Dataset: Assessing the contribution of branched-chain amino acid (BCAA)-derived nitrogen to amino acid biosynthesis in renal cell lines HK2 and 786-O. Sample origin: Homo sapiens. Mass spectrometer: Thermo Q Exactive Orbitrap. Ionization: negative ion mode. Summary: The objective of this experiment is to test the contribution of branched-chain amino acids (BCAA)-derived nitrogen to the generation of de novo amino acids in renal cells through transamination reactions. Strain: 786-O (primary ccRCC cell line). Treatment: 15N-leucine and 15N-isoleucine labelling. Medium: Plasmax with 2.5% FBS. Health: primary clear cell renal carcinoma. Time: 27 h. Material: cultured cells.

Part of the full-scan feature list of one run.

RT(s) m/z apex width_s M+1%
428 178.054 1.0e5 57 -
428 270.055 1.0e5 5 -
428 365.046 9.6e4 5 -
428 268.061 8.6e4 6 -
428 393.155 8.1e4 11 -
428 204.040 6.5e4 10 -
428 164.839 6.3e4 11 -
428 328.755 5.5e4 6 -
428 395.152 5.3e4 9 -
429 157.036 7.3e5 6 -
429 469.002 7.2e5 6 43
429 364.888 5.1e5 9 20
429 392.021 5.0e5 5 -
429 390.028 3.8e5 6 -
429 345.010 3.4e5 10 -
429 313.048 3.4e5 5 -
429 269.058 3.2e5 6 -
429 245.042 2.6e5 29 -
429 319.005 2.5e5 32 -
429 371.946 1.9e5 8 -
429 361.006 1.8e5 9 -
429 468.005 1.6e5 8 -
429 116.035 1.5e5 27 -
429 369.949 1.5e5 6 -
429 346.878 1.4e5 6 -
429 429.905 1.2e5 9 -
429 314.044 1.1e5 4 -
429 321.002 1.0e5 27 -
429 193.013 9.8e4 6 -
429 139.984 9.7e4 4 -
429 431.902 9.5e4 5 -
429 377.147 8.9e4 8 -
429 487.863 8.7e4 5 -
429 136.877 7.9e4 5 -
429 162.838 7.6e4 11 -
429 99.008 7.6e4 17 -
429 312.051 7.5e4 6 -
429 119.947 7.4e4 8 -
430 87.045 8.2e5 10 -
430 244.058 6.3e5 12 6
430 101.024 5.3e5 9 -
430 103.999 3.8e5 8 -
430 238.127 3.4e5 14 22
430 290.905 2.4e5 9 -
430 576.108 1.8e5 6 18
430 270.898 1.8e5 39 -
430 373.943 1.1e5 9 -
430 117.055 8.9e4 252 -
430 108.937 8.5e4 14 -
430 307.166 7.1e4 6 -
430 348.875 7.0e4 11 -
431 268.900 4.0e5 33 -
431 575.110 2.9e5 6 -
433 130.957 6.7e5 6 -
433 273.100 5.1e5 12 12
433 162.040 4.1e5 10 -
433 132.954 2.6e5 12 -
433 329.152 2.6e5 13 25
433 90.971 2.0e5 5 -
433 76.970 1.8e5 9 -
433 130.050 1.6e5 35 -
433 328.168 8.7e4 10 -
433 347.007 8.6e4 13 -
433 346.006 8.0e4 9 -
433 184.061 6.4e4 12 -
433 163.024 6.4e4 5 -
433 187.097 6.4e4 13 -
433 132.030 6.0e4 15 -
433 473.095 5.6e4 14 -
433 120.948 5.1e4 35 -
434 293.175 5.1e5 30 23
434 179.055 1.5e5 28 -
434 287.097 1.5e5 18 -
434 189.076 9.5e4 10 -
434 215.092 8.8e4 8 -
434 153.868 6.6e4 17 -
434 287.016 6.0e4 13 -
434 173.081 5.4e4 56 -
434 233.102 4.6e4 12 -
435 115.040 2.8e5 117 -
435 82.954 1.7e5 12 -
435 118.951 1.3e5 39 -
435 160.097 1.3e5 19 -
435 242.103 1.1e5 10 -
435 194.081 1.0e5 194 -
435 417.178 9.0e4 12 -
435 122.032 8.5e4 54 -
435 131.084 7.5e4 71 -
435 84.951 6.7e4 9 -
435 191.019 6.5e4 9 -
435 240.021 6.4e4 12 -
435 201.076 5.2e4 8 -
435 204.087 5.0e4 18 -
435 144.066 4.8e4 24 -
437 103.999 5.0e5 22 -
437 172.829 3.2e5 35 -
437 238.024 1.4e5 19 -
437 256.235 1.0e5 94 -
437 174.839 1.0e5 9 -
437 172.842 8.6e4 12 -
437 185.081 8.5e4 202 -
437 125.097 8.4e4 103 -
437 140.071 7.9e4 17 -
437 206.102 7.8e4 16 -
437 309.033 6.6e4 18 -
437 214.070 6.2e4 104 -
437 155.865 6.2e4 13 -
437 269.900 5.9e4 26 -
437 244.118 5.5e4 9 -
437 213.879 5.1e4 5 -
438 173.828 6.5e5 31 -
438 98.024 2.7e5 154 -
438 154.036 2.3e5 45 -
438 161.045 9.1e4 13 -
438 202.048 8.4e4 15 -
438 256.058 7.4e4 23 -
438 259.075 6.8e4 9 -
438 76.959 6.7e4 18 -
438 132.862 5.2e4 15 -
439 114.056 5.9e5 22 -
439 114.936 1.4e5 17 -
439 94.029 6.9e4 121 -
440 145.123 1.4e5 200 -
440 158.982 1.0e5 13 -
442 138.019 6.8e5 18 -
442 129.092 5.0e5 22 -
442 141.016 7.1e4 14 -
442 94.993 5.5e4 10 -
443 185.154 1.2e5 167 -
443 219.184 8.6e4 24 -
443 108.021 5.2e4 54 -
443 153.091 4.8e4 13 -
444 123.902 8.5e5 12 -
446 167.012 6.3e4 9 -
446 219.140 5.4e4 8 -
446 176.825 5.0e4 10 -
447 346.878 1.1e5 27 -
447 115.053 8.2e4 19 -
447 175.825 7.4e4 28 -
447 284.267 7.0e4 91 -
447 219.207 5.8e4 16 -
447 198.892 5.0e4 28 -
448 85.029 2.1e5 35 -
448 230.016 4.9e4 18 -
450 167.014 6.0e4 12 -
451 335.048 5.0e5 15 11
451 84.009 3.5e5 15 -
451 226.976 4.6e4 18 -
452 121.029 7.3e5 22 -
452 114.056 5.4e5 14 -
452 165.005 2.1e5 27 -
452 251.998 5.1e4 10 -
454 182.031 8.1e5 17 5
454 224.979 9.7e4 21 -
454 139.026 8.7e4 17 -
455 166.012 2.4e5 23 -
455 195.810 1.6e5 8 -
455 183.015 1.3e5 21 -
455 168.018 1.3e5 21 -
455 189.002 1.0e5 18 -
455 215.781 8.4e4 23 -
455 94.993 5.6e4 11 -
456 165.040 5.4e5 121 7
456 90.971 2.9e5 23 -
456 213.783 1.2e5 26 -
456 211.785 6.9e4 19 -
456 298.046 5.0e4 13 -
459 138.019 6.8e5 9 -
459 76.970 2.1e5 22 -
459 286.890 8.7e4 32 -
460 129.055 1.9e5 9 -
460 130.087 7.7e4 93 -
461 170.832 7.4e5 34 -
461 94.925 6.5e5 5 -
461 168.835 4.6e5 32 -
461 197.807 3.0e5 5 -
461 195.810 2.2e5 5 -
461 85.029 2.1e5 5 -
461 273.100 1.9e5 5 -
461 199.804 1.4e5 4 -
461 174.828 1.3e5 34 -
461 96.922 1.0e5 5 -
461 285.045 6.9e4 14 -
461 121.944 6.6e4 33 -
461 365.888 6.5e4 25 -
461 178.842 6.2e4 10 -
461 256.059 5.3e4 8 -
461 176.842 5.1e4 35 -
461 115.059 4.7e4 35 -
462 119.947 1.4e5 54 -
462 130.095 5.0e4 99 -
464 146.965 1.8e5 23 -
464 135.970 1.6e5 180 -
464 259.058 1.1e5 26 -
465 138.019 7.0e5 12 -
465 76.970 2.6e5 23 -
465 180.925 9.8e4 39 -
465 160.014 7.4e4 19 -
465 93.019 5.8e4 46 -
466 246.897 8.3e4 35 -
